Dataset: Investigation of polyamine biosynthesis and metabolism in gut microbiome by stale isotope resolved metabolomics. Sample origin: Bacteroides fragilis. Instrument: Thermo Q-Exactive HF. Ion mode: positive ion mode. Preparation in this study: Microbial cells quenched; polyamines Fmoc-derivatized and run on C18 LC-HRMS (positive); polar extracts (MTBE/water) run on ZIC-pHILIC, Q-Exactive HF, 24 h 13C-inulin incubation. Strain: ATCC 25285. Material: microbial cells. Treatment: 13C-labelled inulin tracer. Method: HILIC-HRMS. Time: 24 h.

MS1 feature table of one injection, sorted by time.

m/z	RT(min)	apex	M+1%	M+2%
230.0484	2.38	1.4e6	11	-
113.1077	2.38	4.3e5	-	-
171.0766	2.38	3.3e5	-	-
172.0605	2.38	3.0e5	-	-
207.1341	2.38	2.4e5	-	-
74.0971	2.40	3.7e5	-	-
204.0981	2.41	2.8e5	-	-
610.1843	2.41	2.4e5	52	-
84.0450	2.42	7.1e5	-	-
467.3847	2.45	3.9e5	36	-
274.0921	2.45	2.9e5	-	-
207.0977	2.48	2.7e5	-	-
370.2337	2.48	2.1e5	-	-
148.0606	2.49	3.2e5	-	-
173.0923	2.50	2.4e6	-	-
404.3737	2.50	4.5e5	35	-
194.1178	2.50	3.5e5	-	-
194.0848	2.51	1.5e6	-	-
203.1028	2.51	7.5e5	-	-
184.0718	2.51	4.5e5	-	-
411.3219	2.51	3.2e5	-	-
141.0660	2.51	2.3e5	-	-
85.0766	2.51	2.1e5	-	-
130.1592	2.52	2.6e6	9	-
175.0715	2.52	8.7e5	-	-
177.0871	2.52	5.3e5	-	-
192.0868	2.52	4.0e5	-	-
158.0450	2.52	2.4e5	-	-
224.1282	2.53	6.6e5	-	-
190.0712	2.54	2.4e5	-	-
357.7164	2.55	2.3e5	-	-
104.0711	2.56	2.7e6	6	-
147.0765	2.56	8.9e5	-	-
278.6875	2.58	3.2e5	-	-
131.0817	2.61	3.5e5	-	-
206.1026	2.62	2.8e5	-	-
198.1279	2.62	2.5e5	-	-
290.5909	2.62	2.2e5	-	-
222.1126	2.63	3.3e5	-	-
300.1991	2.64	1.4e6	-	-
189.0872	2.64	8.7e5	-	-
301.3215	2.65	7.0e5	24	-
329.3528	2.66	7.4e5	-	-
148.0969	2.66	3.7e5	-	-
642.6030	2.66	2.6e5	-	-
294.8612	2.67	3.9e5	-	-
373.3064	2.67	3.1e5	-	-
324.2171	2.68	1.7e6	20	-
273.2538	2.68	4.1e5	-	-
375.3219	2.69	2.7e6	-	-
431.3846	2.69	8.3e5	30	-
304.8719	2.70	4.1e5	-	-
332.8717	2.70	3.6e5	-	-
245.1283	2.71	1.4e6	-	-
59.0612	2.71	1.2e6	-	-
219.0977	2.71	1.0e6	-	-
300.7006	2.71	5.0e5	-	-
292.1925	2.71	3.3e5	-	-
166.0534	2.72	5.4e5	-	-
709.5148	2.72	2.7e5	-	-
347.3351	2.72	2.3e5	-	-
560.4710	2.73	2.1e5	-	-
227.1392	2.78	3.7e5	-	-
296.1351	2.78	2.2e5	-	-
402.3943	2.79	9.2e5	-	-
376.3255	2.79	6.1e5	-	-
295.1956	2.79	2.5e5	-	-
282.1193	2.79	2.4e5	-	-
223.1078	2.79	2.3e5	-	-
174.0763	2.79	2.1e5	-	-
243.1831	2.80	1.3e6	-	-
245.1134	2.80	1.2e6	-	-
299.3058	2.80	8.6e5	21	-
416.2148	2.80	6.7e5	-	-
239.1141	2.80	4.4e5	-	-
343.1613	2.80	2.7e5	-	-
318.2178	2.80	2.5e5	-	-
332.1196	2.80	2.2e5	-	-
281.1610	2.80	2.2e5	-	-
325.3215	2.81	7.9e5	27	-
377.3457	2.81	4.3e5	-	-
298.1141	2.81	3.3e5	-	-
251.1138	2.81	2.4e5	-	-
232.1293	2.82	3.7e5	-	-
320.9511	2.82	3.0e5	-	-
441.7881	2.82	2.5e5	-	-
363.4887	2.82	2.3e5	-	-
347.2267	2.83	3.4e5	-	-
347.4273	2.83	2.1e5	-	-
229.1009	2.84	4.9e5	-	-
391.9964	2.84	2.8e5	-	-
132.0657	2.85	4.2e5	-	-
146.0813	2.85	3.6e5	-	-
194.0484	2.85	3.3e5	-	-
269.1245	2.85	2.2e5	-	-
346.3317	2.86	9.2e5	-	-
563.5511	2.86	3.6e5	-	-
498.8038	2.86	2.6e5	-	-
391.7455	2.87	3.9e5	-	-
255.1454	2.87	2.9e5	-	-
